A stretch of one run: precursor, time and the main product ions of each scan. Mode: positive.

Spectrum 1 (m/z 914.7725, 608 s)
• pk 901.7186 1000
• pk 899.7731 194
• pk 899.7109 63
• pk 897.7604 213
• pk 603.5281 100
• pk 602.5154 32
• pk 600.5043 38

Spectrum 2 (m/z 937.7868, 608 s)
• pk 937.7890 147
• pk 914.7797 398
• pk 901.7187 1000
• pk 899.7722 193
• pk 899.7017 49
• pk 897.7653 215
• pk 603.5298 227
• pk 601.5090 38
• pk 600.5012 38

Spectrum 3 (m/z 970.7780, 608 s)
• pk 970.7747 777
• pk 940.8221 1000
• pk 937.7882 205
• pk 914.7844 333
• pk 901.7179 989
• pk 899.7755 185
• pk 899.7079 67
• pk 897.7667 258
• pk 880.7332 40
• pk 649.5118 59
• pk 629.5468 37
• pk 625.5185 85
• pk 623.5014 58
• pk 603.5330 216
• pk 600.5024 45
• pk 599.4988 42
• pk 551.4995 75
• pk 549.4818 38

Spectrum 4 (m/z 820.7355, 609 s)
• pk 820.7259 686
• pk 818.1039 79
• pk 803.7036 149
• pk 799.6646 67
• pk 603.5290 309
• pk 577.5109 506
• pk 575.4954 1000
• pk 549.4797 795
• pk 548.9946 32
• pk 547.4644 971
• pk 523.4641 793
• pk 521.4492 888
• pk 519.4358 37
• pk 313.2708 35
• pk 263.2350 70
• pk 239.2355 34
• pk 211.2045 32

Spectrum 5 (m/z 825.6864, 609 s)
• pk 825.6859 1000
• pk 823.0372 9
• pk 603.5265 20
• pk 597.4818 6
• pk 577.5137 45
• pk 575.4986 137
• pk 569.4485 9
• pk 549.4832 91
• pk 547.4676 164
• pk 523.4675 103
• pk 521.4524 98

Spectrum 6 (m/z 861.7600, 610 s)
• pk 861.7577 959
• pk 858.7452 1000
• pk 841.7194 101
• pk 835.7452 54
• pk 825.6857 239
• pk 601.5121 129
• pk 599.4966 179
• pk 587.4976 57
• pk 585.4813 84
• pk 577.5147 33
• pk 575.4988 30
• pk 573.4824 86
• pk 563.4963 145
• pk 561.4825 286
• pk 559.4659 106
• pk 59.0627 170

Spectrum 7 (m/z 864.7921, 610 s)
• pk 864.7899 967
• pk 861.7582 1000
• pk 858.7460 607
• pk 841.7160 58
• pk 825.6914 166
• pk 601.5145 71
• pk 599.4971 83
• pk 587.4933 34
• pk 585.4859 37
• pk 577.5120 114
• pk 573.4839 35
• pk 563.4940 79
• pk 561.4817 118
• pk 559.4699 51
• pk 551.4970 73
• pk 88.1129 352

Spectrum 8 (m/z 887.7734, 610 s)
• pk 887.7717 1000
• pk 878.8061 325
• pk 878.7191 933
• pk 864.7888 544
• pk 864.7043 130
• pk 861.7557 372
• pk 858.7402 232
• pk 841.7245 34
• pk 825.6891 56
• pk 786.5961 28
• pk 599.4993 31
• pk 577.5149 98
• pk 561.4816 44
• pk 551.4965 54
• pk 59.0624 179

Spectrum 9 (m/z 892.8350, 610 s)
• pk 887.7712 1000
• pk 878.8056 212
• pk 878.7183 518
• pk 864.7902 325
• pk 864.7065 61
• pk 861.7563 223
• pk 858.7448 131
• pk 579.5214 59
• pk 578.5182 55
• pk 577.5121 88
• pk 575.4994 33
• pk 102.1280 34
• pk 89.1162 59
• pk 88.1130 324

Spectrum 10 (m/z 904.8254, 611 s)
• pk 904.8223 1000
• pk 892.8137 724
• pk 892.6813 44
• pk 887.7729 235
• pk 878.8059 55
• pk 878.7143 106
• pk 864.7896 74
• pk 861.7574 51
• pk 858.7465 33
• pk 579.5199 32
• pk 578.5173 32
• pk 577.5137 44
• pk 575.4965 26
• pk 102.1285 502

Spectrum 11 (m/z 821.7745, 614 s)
• pk 819.1033 38
• pk 804.7108 59
• pk 604.5352 84
• pk 578.5190 223
• pk 577.5150 88
• pk 576.5037 789
• pk 575.5009 300
• pk 552.5032 41
• pk 550.4888 475
• pk 549.4841 213
• pk 548.4725 1000
• pk 547.4698 483
• pk 524.4731 611
• pk 523.4695 317
• pk 522.4577 483
• pk 521.4537 258

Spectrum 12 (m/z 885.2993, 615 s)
• pk 855.7337 70
• pk 601.5129 186
• pk 599.4974 680
• pk 577.5129 164
• pk 575.4979 1000
• pk 573.4832 276
• pk 263.2354 33

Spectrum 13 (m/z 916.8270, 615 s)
• pk 916.8237 1000
• pk 896.7632 953
• pk 879.7327 130
• pk 625.5114 58
• pk 623.4971 206
• pk 605.5445 105
• pk 601.5139 33
• pk 599.4976 120
• pk 597.4852 61
• pk 577.5150 91
• pk 575.4995 359
• pk 551.4982 119
• pk 549.4839 199
• pk 313.2729 41
• pk 88.1137 280

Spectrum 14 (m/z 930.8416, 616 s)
• pk 930.8382 511
• pk 922.7784 1000
• pk 905.7509 110
• pk 649.5132 100
• pk 625.5133 112
• pk 623.4982 118
• pk 603.5310 42
• pk 601.5128 250
• pk 599.4978 31
• pk 577.5139 80
• pk 575.4967 234
• pk 102.1282 175

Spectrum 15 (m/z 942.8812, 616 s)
• pk 939.8198 42
• pk 930.8380 604
• pk 930.7441 106
• pk 922.7764 471
• pk 905.7482 58
• pk 649.5117 32
• pk 631.5580 31
• pk 625.5117 34
• pk 623.4998 31
• pk 601.5153 77
• pk 575.4974 54
• pk 88.1134 1000

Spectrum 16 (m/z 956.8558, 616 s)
• pk 956.8555 636
• pk 942.8411 1000
• pk 930.8379 34
• pk 922.7809 30
• pk 102.1288 265

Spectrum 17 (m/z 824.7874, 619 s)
• pk 822.1052 30
• pk 579.5210 589
• pk 578.5181 439
• pk 577.5140 100
• pk 553.5057 171
• pk 552.5015 154
• pk 551.4899 1000
• pk 550.4869 860
• pk 549.4833 221
• pk 525.4746 502
• pk 524.4714 517
• pk 523.4669 167

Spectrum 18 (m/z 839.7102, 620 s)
• pk 839.7013 868
• pk 824.7526 1000
• pk 579.5191 661
• pk 578.5163 431
• pk 577.5115 109
• pk 553.5054 175
• pk 552.5027 162
• pk 551.4899 941
• pk 550.4864 831
• pk 549.4819 232
• pk 525.4736 472
• pk 524.4716 483
• pk 523.4666 178

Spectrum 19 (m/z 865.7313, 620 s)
• pk 865.7189 1000
• pk 839.7034 536
• pk 824.7540 173
• pk 579.5199 68
• pk 578.5163 57
• pk 577.5129 22
• pk 553.5047 26
• pk 552.4997 24
• pk 551.4907 111
• pk 550.4856 90
• pk 549.4817 37
• pk 525.4755 48
• pk 524.4686 49
• pk 523.4673 40
• pk 59.0626 24

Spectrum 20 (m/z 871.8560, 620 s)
• pk 865.7178 1000
• pk 839.6997 251
• pk 824.7529 67
• pk 599.4966 91
• pk 577.5136 40
• pk 575.4979 120
• pk 573.4816 39
• pk 551.4940 65
• pk 550.4857 40
• pk 549.4837 38
• pk 524.4706 34

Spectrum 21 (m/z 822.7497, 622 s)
• pk 822.7419 477
• pk 820.1121 51
• pk 805.7194 67
• pk 605.5445 62
• pk 579.5258 43
• pk 577.5107 641
• pk 551.4968 357
• pk 551.1950 34
• pk 551.0131 69
• pk 550.4654 45
• pk 549.4799 796
• pk 547.7296 31
• pk 523.4645 1000
• pk 521.4518 146
• pk 265.2510 35
• pk 239.2357 43

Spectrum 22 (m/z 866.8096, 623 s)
• pk 866.8075 235
• pk 860.7624 1000
• pk 843.7347 54
• pk 603.5301 64
• pk 601.5123 175
• pk 589.5134 78
• pk 587.4971 208
• pk 575.4989 185
• pk 573.4830 57
• pk 565.5140 36
• pk 563.4971 323
• pk 561.4830 256
• pk 88.1128 78

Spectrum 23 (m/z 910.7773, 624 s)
• pk 910.7780 580
• pk 892.8415 46
• pk 886.7767 1000
• pk 880.7406 89
• pk 869.7502 99
• pk 868.8397 85
• pk 613.5138 70
• pk 601.5135 109
• pk 599.4983 127
• pk 591.5306 61
• pk 589.5131 287
• pk 587.4988 166
• pk 575.4986 39
• pk 565.5149 78
• pk 563.4982 104

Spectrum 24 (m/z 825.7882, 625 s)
• pk 608.5627 33
• pk 580.5241 220
• pk 579.5213 264
• pk 578.5151 103
• pk 575.4979 1000
• pk 554.5077 100
• pk 553.5040 140
• pk 552.4941 584
• pk 551.4906 544
• pk 550.4825 270
• pk 526.4761 183
• pk 525.4731 324
• pk 524.4728 185
• pk 523.4662 56

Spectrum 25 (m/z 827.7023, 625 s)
• pk 827.7015 1000
• pk 825.7570 982
• pk 580.5222 124
• pk 579.5204 103
• pk 578.5147 49
• pk 575.4968 285
• pk 554.5108 52
• pk 553.5071 74
• pk 552.4926 244
• pk 551.4901 265
• pk 550.4875 134
• pk 549.4798 32
• pk 526.4766 87
• pk 525.4744 125
• pk 524.4695 83
• pk 523.4633 30

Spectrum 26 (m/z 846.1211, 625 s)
• pk 827.7006 1000
• pk 825.7555 490
• pk 580.5261 56
• pk 579.5216 62
• pk 575.4976 131
• pk 553.5021 47
• pk 552.4940 118
• pk 551.4900 119
• pk 550.4847 55
• pk 549.4786 42
• pk 526.4761 38
• pk 525.4735 76
• pk 524.4678 32

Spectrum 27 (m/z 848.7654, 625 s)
• pk 848.7574 602
• pk 846.0479 69
• pk 831.7344 139
• pk 827.7015 33
• pk 603.5266 380
• pk 577.5096 518
• pk 577.2498 53
• pk 577.0635 82
• pk 576.8637 36
• pk 576.5038 70
• pk 575.4951 1000
• pk 573.6615 41
• pk 551.4953 727
• pk 549.4794 862
• pk 547.4661 117
• pk 313.2718 66
• pk 263.2348 72
• pk 239.2351 51

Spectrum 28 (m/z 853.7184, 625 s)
• pk 853.7171 1000
• pk 603.5273 63
• pk 577.5110 172
• pk 575.4971 556
• pk 551.4965 239
• pk 549.4805 235
• pk 547.4633 17

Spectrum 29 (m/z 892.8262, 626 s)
• pk 892.8223 838
• pk 863.7761 557
• pk 853.7170 1000
• pk 604.5324 38
• pk 590.5175 51
• pk 578.5171 35
• pk 577.5129 58
• pk 576.5004 35
• pk 575.4986 95
• pk 564.5006 118
• pk 563.4981 56
• pk 551.4991 34
• pk 549.4823 30
• pk 88.1132 273

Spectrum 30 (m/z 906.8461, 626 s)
• pk 906.8376 777
• pk 892.8221 1000
• pk 892.7444 77
• pk 863.7757 239
• pk 853.7142 508
• pk 577.5156 43
• pk 575.4953 42
• pk 564.4995 46
• pk 102.1281 179
• pk 88.1129 103

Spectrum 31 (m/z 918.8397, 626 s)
• pk 918.8395 842
• pk 906.8344 109
• pk 906.7493 107
• pk 892.8218 89
• pk 853.7161 43
• pk 615.8927 35
• pk 614.8917 738
• pk 613.8871 1000
• pk 612.8806 61
• pk 88.1135 167

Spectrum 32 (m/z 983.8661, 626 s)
• pk 983.8689 41
• pk 919.3479 689
• pk 918.8340 443
• pk 918.3448 233
• pk 615.8924 47
• pk 614.8905 940
• pk 613.8868 1000
• pk 612.8799 65

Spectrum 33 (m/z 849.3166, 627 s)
• pk 847.0416 31
• pk 832.7390 47
• pk 604.5341 135
• pk 603.5306 105
• pk 578.5178 397
• pk 577.5145 372
• pk 576.5018 913
• pk 575.4982 1000
• pk 552.5030 450
• pk 551.4991 468
• pk 550.4874 539
• pk 549.4839 597

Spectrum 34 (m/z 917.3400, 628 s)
• pk 917.3359 1000
• pk 889.7914 42
• pk 614.8910 43
• pk 613.8875 499
• pk 612.8799 783
• pk 611.8749 68

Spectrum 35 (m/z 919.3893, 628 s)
• pk 917.3398 91
• pk 615.8956 56
• pk 614.8911 1000
• pk 613.8879 690
• pk 612.8818 160

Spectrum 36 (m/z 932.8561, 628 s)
• pk 932.8544 587
• pk 919.8479 31
• pk 919.3492 694
• pk 615.8950 58
• pk 614.8915 1000
• pk 613.8877 509
• pk 612.8834 32
• pk 102.1288 204
• pk 88.1132 62

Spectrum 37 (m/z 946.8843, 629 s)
• pk 944.8564 1000
• pk 932.8547 61
• pk 102.1285 33
• pk 88.1136 112

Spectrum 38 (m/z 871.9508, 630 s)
• pk 839.7731 1000
• pk 839.6292 39
• pk 836.7617 381
• pk 594.5460 41
• pk 591.5279 75
• pk 580.5230 109
• pk 579.5201 128
• pk 578.5235 51
• pk 577.5147 425
• pk 567.5226 33
• pk 566.5093 196
• pk 565.5089 285
• pk 564.5023 121
• pk 563.4977 827
• pk 552.4995 48
• pk 551.4981 179
• pk 549.4812 100
• pk 540.4966 83
• pk 539.4885 118
• pk 538.4871 75
• pk 537.4832 542
• pk 524.4686 37

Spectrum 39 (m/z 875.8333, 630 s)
• pk 872.9794 64
• pk 858.7537 384
• pk 840.7434 61
• pk 839.7701 33
• pk 604.5310 238
• pk 603.5308 113
• pk 602.5158 1000
• pk 601.5123 662
• pk 580.5297 37
• pk 578.5150 848
• pk 577.5115 665
• pk 576.5001 916
• pk 575.4968 675
• pk 574.4865 55
• pk 573.4805 30
• pk 552.5019 58
• pk 551.4981 40
• pk 313.2721 41
• pk 263.2356 56

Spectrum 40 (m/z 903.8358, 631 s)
• pk 900.7923 210
• pk 886.7788 90
• pk 883.7668 114
• pk 865.7544 32
• pk 630.5438 51
• pk 629.5410 77
• pk 627.5297 348
• pk 606.5410 70
• pk 605.5400 139
• pk 604.5293 187
• pk 603.5290 818
• pk 602.5160 78
• pk 601.5143 1000
• pk 599.4984 145
• pk 580.5227 37
• pk 579.5223 46
• pk 578.5166 47
• pk 577.5151 281
• pk 575.4990 118

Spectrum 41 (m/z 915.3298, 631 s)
• pk 915.3283 530
• pk 905.7513 1000
• pk 903.8069 188
• pk 613.8854 32
• pk 612.8815 91
• pk 611.8763 157
• pk 610.8703 149

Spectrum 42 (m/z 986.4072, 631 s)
• pk 986.4135 60
• pk 950.8120 1000
• pk 933.7867 96
• pk 915.8036 31
• pk 915.3278 78
• pk 905.7505 79
• pk 677.5462 51
• pk 653.5425 33
• pk 651.5295 111
• pk 629.5457 34
• pk 605.5475 35
• pk 603.5309 222
• pk 577.5162 45
• pk 575.5005 38

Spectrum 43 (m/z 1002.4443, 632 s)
• pk 1002.4353 167
• pk 986.4098 102
• pk 950.8091 1000
• pk 933.7828 82
• pk 915.3221 96
• pk 905.7421 72
• pk 677.5447 66
• pk 653.5431 31
• pk 651.5320 97
• pk 629.5459 35
• pk 605.5453 33
• pk 603.5295 194
• pk 575.4982 31
• pk 102.1284 41

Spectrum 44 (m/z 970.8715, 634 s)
• pk 970.8699 719
• pk 867.7354 1000
• pk 862.7803 68
• pk 563.4962 38
• pk 88.1129 100

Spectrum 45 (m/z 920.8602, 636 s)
• pk 920.8562 1000
• pk 917.9075 7
• pk 888.7942 222
• pk 871.7652 12
• pk 615.5281 24
• pk 603.5288 23
• pk 601.5139 48
• pk 591.5297 55
• pk 589.5142 71
• pk 577.5132 14
• pk 575.4982 16
• pk 88.1139 217

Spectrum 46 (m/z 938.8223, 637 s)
• pk 926.8067 1000
• pk 909.7787 110
• pk 653.5436 150
• pk 627.5281 167
• pk 625.5134 50
• pk 605.5433 120
• pk 603.5297 88
• pk 577.5132 99
• pk 551.4973 35

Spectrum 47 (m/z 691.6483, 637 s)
• pk 370.3544 1000
• pk 369.3507 757

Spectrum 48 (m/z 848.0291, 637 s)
• pk 824.7658 503
• pk 579.5326 108
• pk 551.5019 1000
• pk 523.4700 141

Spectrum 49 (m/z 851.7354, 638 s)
• pk 849.0569 44
• pk 834.7571 50
• pk 824.7641 51
• pk 606.5511 78
• pk 580.5327 75
• pk 579.5306 59
• pk 578.5179 1000
• pk 577.5145 849
• pk 552.5024 822
• pk 551.4996 758
• pk 550.4893 156
• pk 549.4850 83

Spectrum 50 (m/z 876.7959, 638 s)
• pk 876.7898 573
• pk 873.9882 89
• pk 859.7671 241
• pk 605.5375 146
• pk 605.3259 61
• pk 605.1345 69
• pk 604.5623 75
• pk 603.5275 920
• pk 601.6061 42
• pk 579.5242 140
• pk 579.2679 98
• pk 579.0805 114
• pk 578.9218 57
• pk 578.8806 38
• pk 578.5268 175
• pk 577.5125 1000
• pk 575.4979 296
• pk 551.4988 62
• pk 339.2880 53
• pk 313.2722 39
• pk 265.2509 92
• pk 239.2361 39

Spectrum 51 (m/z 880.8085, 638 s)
• pk 880.8104 509
• pk 607.5446 37
• pk 606.5411 59
• pk 605.5389 68
• pk 603.5302 655
• pk 581.5275 51
• pk 580.5253 98
• pk 579.5231 121
• pk 578.5193 43
• pk 577.5150 1000
• pk 575.4988 67
• pk 265.2513 34

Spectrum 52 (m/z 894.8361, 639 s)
• pk 894.8369 240
• pk 891.8107 1000
• pk 881.7539 30
• pk 880.8069 381
• pk 618.5503 41
• pk 606.5430 69
• pk 605.5383 55
• pk 604.5330 86
• pk 603.5314 138
• pk 592.5336 148
• pk 591.5312 90
• pk 581.5290 49
• pk 580.5230 86
• pk 579.5229 70
• pk 578.5157 52
• pk 577.5139 135
• pk 88.1132 58

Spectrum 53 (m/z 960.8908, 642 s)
• pk 960.8842 786
• pk 946.8705 1000
• pk 917.8201 44
• pk 881.7476 36
• pk 102.1285 246

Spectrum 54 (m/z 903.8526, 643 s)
• pk 886.7887 110
• pk 630.5511 182
• pk 629.5469 105
• pk 606.5502 256
• pk 605.5474 172
• pk 604.5342 1000
• pk 603.5314 754
• pk 602.5203 254
• pk 601.5164 168
• pk 578.5204 112
• pk 577.5159 80
• pk 576.5037 47
• pk 575.4991 37

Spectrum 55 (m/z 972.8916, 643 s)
• pk 972.8853 606
• pk 903.8129 1000
• pk 886.7879 64
• pk 630.5493 171
• pk 629.5458 66
• pk 606.5491 232
• pk 605.5463 118
• pk 604.5346 962
• pk 603.5308 506
• pk 602.5177 230
• pk 601.5145 110
• pk 578.5179 99
• pk 577.5125 64
• pk 576.5021 45
• pk 88.1130 116

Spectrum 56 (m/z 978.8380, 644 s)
• pk 978.8420 808
• pk 972.8875 1000
• pk 972.8026 35
• pk 961.8137 71
• pk 903.8151 369
• pk 679.5593 61
• pk 631.5639 42
• pk 630.5485 40
• pk 606.5465 61
• pk 605.5451 49
• pk 604.5335 241
• pk 603.5317 170
• pk 602.5183 54
• pk 601.5132 34
• pk 578.5182 30

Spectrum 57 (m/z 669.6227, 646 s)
• pk 669.6248 542
• pk 372.3607 443
• pk 371.3575 1000
• pk 370.3537 814
• pk 369.3501 221

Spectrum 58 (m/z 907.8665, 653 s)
• pk 890.8124 36
• pk 883.7663 1000
• pk 634.5811 410
• pk 633.5759 204
• pk 632.5652 32
• pk 609.5671 32
• pk 608.5630 596
• pk 607.5566 509
• pk 606.5469 377
• pk 605.5406 296
• pk 604.5355 116
• pk 580.5258 45
• pk 579.5242 68
• pk 578.5197 437
• pk 577.5156 252

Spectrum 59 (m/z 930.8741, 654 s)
• pk 913.8158 122
• pk 907.8394 260
• pk 657.5783 342
• pk 634.5795 55
• pk 633.5782 280
• pk 631.5630 1000
• pk 629.5472 335
• pk 608.5607 76
• pk 607.5557 70
• pk 606.5447 48
• pk 605.5461 222
• pk 603.5323 520
• pk 601.5143 58
• pk 578.5193 51
• pk 577.5159 173
• pk 575.5004 127

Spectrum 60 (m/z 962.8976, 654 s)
• pk 962.9013 513
• pk 948.8862 1000
• pk 930.8381 190
• pk 631.5605 60
• pk 102.1290 125

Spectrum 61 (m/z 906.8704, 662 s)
• pk 633.5765 338
• pk 607.5598 626
• pk 606.5497 41
• pk 605.5443 1000
• pk 579.5297 115
• pk 577.5144 142
• pk 551.4985 45

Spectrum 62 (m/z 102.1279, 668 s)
• pk 102.1287 1000
• pk 60.0834 342
• pk 60.0471 390
• pk 58.0677 29

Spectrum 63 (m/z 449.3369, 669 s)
• pk 449.3302 180
• pk 436.3391 507
• pk 391.2835 410
• pk 279.1595 126
• pk 209.0786 95
• pk 167.0322 210
• pk 149.0227 492
• pk 59.0625 1000

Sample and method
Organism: Homo sapiens
This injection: material: plasma
Dataset: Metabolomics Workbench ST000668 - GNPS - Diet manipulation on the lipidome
